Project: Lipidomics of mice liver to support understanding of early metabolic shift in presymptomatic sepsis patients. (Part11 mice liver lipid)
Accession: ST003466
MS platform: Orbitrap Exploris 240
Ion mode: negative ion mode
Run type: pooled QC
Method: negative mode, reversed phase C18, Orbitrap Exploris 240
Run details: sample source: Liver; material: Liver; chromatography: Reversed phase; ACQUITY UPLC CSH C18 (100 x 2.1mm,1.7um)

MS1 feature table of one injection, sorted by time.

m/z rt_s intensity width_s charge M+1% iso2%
820.586 796 3.1e5 4 1 64 -
311.169 796 2.9e5 14 - - -
491.359 796 2.8e5 20 - - -
817.644 797 5.1e5 5 1 72 -
972.190 797 4.6e5 4 1 33 -
1057.225 797 3.3e5 4 1 89 -
1241.169 797 2.7e5 12 - - -
1031.186 798 8.6e5 3 1 67 -
949.163 798 5.9e5 7 1 95 72
1041.202 798 3.2e5 8 1 93 63
371.066 798 2.4e5 5 - - -
1317.272 798 1.9e5 4 - - -
1084.183 798 3.9e5 4 - - -
1294.158 798 3.7e5 18 - - -
1040.210 798 2.6e5 6 - - -
1095.220 799 2.3e5 12 - - -
299.002 799 2.2e5 18 - - -
1069.099 799 1.6e5 4 - - -
493.242 800 3.7e5 10 - - -
1240.170 800 3.3e5 18 - - -
221.025 800 3.8e5 21 - - -
1100.195 800 3.1e5 8 - - -
210.950 800 2.8e5 14 - - -
256.955 801 3.0e5 14 - - -
341.049 801 2.0e5 17 - - -
346.018 801 1.6e5 6 - - -
1161.220 802 9.8e5 6 - - -
1181.197 802 6.1e5 17 1 67 -
609.557 802 3.6e5 5 - - -
1295.154 802 2.6e5 14 - - -
1253.103 802 2.4e5 7 - - -
1115.131 802 2.2e5 6 - - -
1165.216 803 4.5e5 6 - - -
1174.193 803 3.9e5 6 - - -
817.158 803 3.2e5 4 - - -
1018.198 803 3.1e5 3 - - -
846.621 803 2.9e5 6 - - -
981.117 803 2.8e5 5 - - -
1101.191 803 2.6e5 8 - - -
1242.078 803 2.4e5 10 - - -
1219.135 803 2.1e5 5 - - -
1250.106 803 2.0e5 7 1 114 -
1233.191 803 1.1e6 10 1 47 -
1117.058 803 9.2e5 5 1 70 48
1122.208 803 4.3e5 4 - - -
1131.135 803 2.4e5 12 1 105 -
1242.169 803 2.0e5 6 - - -
300.902 803 1.7e5 15 - - -
1162.138 803 1.7e5 6 - - -
1162.055 804 1.0e6 4 1 61 66
1084.151 804 9.9e5 5 - - -
1115.061 804 7.8e5 5 1 84 -
1160.054 804 7.8e5 5 1 78 -
953.125 804 7.7e5 5 1 83 68
802.575 804 7.2e5 4 1 70 -
1293.160 804 6.1e5 15 - - -
1153.024 804 5.4e5 3 1 75 -
1235.164 804 5.2e5 9 - - -
778.574 804 4.7e5 5 1 50 -
1151.027 804 4.3e5 3 1 98 -
1172.084 804 3.8e5 4 - - -
1170.084 804 2.7e5 6 1 109 -
231.932 804 2.0e5 12 - - -
1116.144 804 1.9e5 10 - - -
965.129 804 1.9e5 3 - - -
957.120 804 1.9e5 5 - - -
1241.078 804 1.8e5 7 - - -
1150.025 805 3.0e5 3 - - -
941.207 805 2.7e5 3 - - -
1225.185 805 2.6e5 5 - - -
1251.195 805 1.8e5 12 - - -
394.891 805 1.8e5 10 - - -
995.078 805 1.7e5 9 - - -
1019.221 805 7.0e5 3 1 89 85
743.139 805 6.7e5 5 - - -
514.893 805 1.9e5 10 - - -
1017.196 807 7.0e5 8 - - -
995.261 807 4.9e5 3 1 84 83
1267.073 807 1.6e5 3 - - -
325.184 808 3.0e5 12 - - -
235.926 808 2.4e5 18 - - -
1055.092 809 1.4e6 5 1 77 106
1092.058 809 1.4e6 5 1 80 67
1151.189 809 1.3e6 5 - - -
1090.060 809 8.3e5 5 - - -
1110.118 809 6.4e5 5 1 110 84
1185.178 809 6.4e5 3 1 112 -
1053.165 809 1.7e5 4 - - -
1024.178 809 1.5e6 7 - - -
1033.184 809 1.3e6 4 1 83 68
1091.060 809 9.7e5 5 - - -
1037.194 809 8.9e5 5 1 87 82
1206.099 809 7.2e5 3 1 70 63
1205.102 809 5.2e5 4 - - -
1103.168 809 4.4e5 5 1 67 -
1216.140 809 4.3e5 7 1 90 69
1204.099 809 4.0e5 3 - - -
973.188 809 3.3e5 3 - - -
808.102 809 3.1e5 2 - - -
1125.176 809 2.7e5 6 1 113 -
